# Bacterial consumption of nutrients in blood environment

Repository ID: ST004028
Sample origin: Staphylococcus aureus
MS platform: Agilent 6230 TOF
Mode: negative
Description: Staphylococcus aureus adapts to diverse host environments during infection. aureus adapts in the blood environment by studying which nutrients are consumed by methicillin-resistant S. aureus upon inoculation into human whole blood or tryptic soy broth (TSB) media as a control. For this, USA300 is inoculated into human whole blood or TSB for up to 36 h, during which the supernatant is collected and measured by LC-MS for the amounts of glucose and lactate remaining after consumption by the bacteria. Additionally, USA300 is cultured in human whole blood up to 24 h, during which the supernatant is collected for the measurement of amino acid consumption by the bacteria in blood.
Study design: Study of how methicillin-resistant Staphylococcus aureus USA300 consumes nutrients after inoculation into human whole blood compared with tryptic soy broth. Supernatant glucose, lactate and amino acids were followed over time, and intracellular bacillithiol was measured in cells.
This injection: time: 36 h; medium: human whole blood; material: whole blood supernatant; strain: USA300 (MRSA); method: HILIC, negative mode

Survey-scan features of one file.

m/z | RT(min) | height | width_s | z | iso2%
126.996 | 1.15 | 7.7e4 | 6 | - | -
94.924 | 1.15 | 6.3e4 | 5 | - | -
70.946 | 1.15 | 6.3e4 | 5 | - | -
72.942 | 1.15 | 4.3e4 | 5 | - | -
80.974 | 1.17 | 8.5e6 | 28 | 1 | 36
197.806 | 1.17 | 2.4e6 | 6 | - | -
195.810 | 1.17 | 1.8e6 | 6 | - | -
955.972 | 1.17 | 1.2e6 | 36 | 1 | 38
199.803 | 1.17 | 1.2e6 | 6 | 1 | 22
124.996 | 1.17 | 2.6e5 | 6 | - | -
160.840 | 1.17 | 2.0e5 | 6 | - | -
162.837 | 1.17 | 1.9e5 | 6 | - | -
390.086 | 1.17 | 1.1e5 | 5 | - | -
193.814 | 1.17 | 1.1e5 | 6 | - | -
175.980 | 1.17 | 1.0e5 | 8 | - | -
305.079 | 1.17 | 8.7e4 | 8 | 1 | -
132.866 | 1.17 | 8.6e4 | 7 | - | -
164.834 | 1.17 | 6.4e4 | 6 | - | -
198.807 | 1.17 | 6.1e4 | 6 | - | -
75.008 | 1.17 | 5.3e4 | 8 | - | -
194.056 | 1.17 | 4.8e4 | 6 | - | -
196.809 | 1.17 | 3.8e4 | 6 | - | -
61.988 | 1.18 | 4.5e6 | 12 | - | -
174.038 | 1.18 | 2.4e5 | 8 | - | -
238.047 | 1.18 | 1.3e5 | 8 | - | -
133.049 | 1.18 | 1.3e5 | 8 | 1 | -
495.301 | 1.18 | 6.0e4 | 11 | 1 | 43
160.002 | 1.18 | 5.3e4 | 6 | - | -
147.063 | 1.20 | 5.8e5 | 8 | 1 | -
254.077 | 1.20 | 2.3e5 | 9 | 1 | 31
195.032 | 1.20 | 1.5e5 | 8 | - | -
210.060 | 1.20 | 6.2e4 | 8 | 1 | -
159.970 | 1.20 | 5.3e4 | 18 | - | -
172.841 | 1.20 | 4.5e4 | 7 | - | -
358.088 | 1.20 | 4.5e4 | 6 | - | -
174.838 | 1.20 | 4.2e4 | 7 | - | -
183.041 | 1.22 | 5.7e5 | 9 | 1 | 41
119.034 | 1.22 | 3.1e5 | 10 | 1 | -
155.011 | 1.22 | 2.6e5 | 8 | 1 | 16
105.018 | 1.22 | 1.2e5 | 8 | - | -
